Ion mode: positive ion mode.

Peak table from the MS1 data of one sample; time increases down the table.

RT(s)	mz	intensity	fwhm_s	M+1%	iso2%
323	223.988	1.3e1	6	-	-
323	272.878	1.2e1	10	-	-
323	149.937	1.1e1	22	-	-
323	388.916	6.1e0	7	-	-
324	339.836	1.4e1	6	-	-
325	126.968	2.3e1	14	-	-
325	291.889	1.5e1	15	-	-
325	349.907	7.1e0	8	-	-
325	133.930	6.1e0	6	-	-
325	110.017	4.1e0	9	-	-
326	156.992	2.5e1	16	-	-
326	302.876	2.1e1	8	-	-
326	155.974	1.6e1	19	-	-
326	161.971	1.2e1	26	-	-
326	100.320	1.0e1	9	-	-
326	271.862	7.1e0	5	-	-
327	283.861	5.4e0	11	-	-
329	444.763	1.5e1	31	-	-
329	262.864	6.1e0	9	-	-
330	409.747	6.7e0	6	-	-
331	259.861	1.3e1	12	-	-
331	575.176	1.0e1	9	-	-
331	114.016	9.1e0	8	-	-
331	391.287	9.1e0	8	-	-
331	166.963	8.4e0	4	-	-
331	111.972	7.2e0	10	-	-
332	183.968	1.2e1	11	-	-
332	100.875	1.0e1	7	-	-
332	100.152	7.1e0	6	-	-
332	410.788	4.1e0	10	-	-
333	102.510	2.6e1	12	-	-
333	385.818	9.0e0	7	-	-
333	109.514	6.1e0	10	-	-
334	113.939	1.1e1	9	-	-
335	258.852	8.1e0	6	-	-
335	380.852	5.1e0	11	-	-
336	126.968	2.4e1	7	-	-
336	124.963	2.2e1	17	-	-
336	147.958	1.8e1	15	-	-
336	402.749	1.4e1	9	-	-
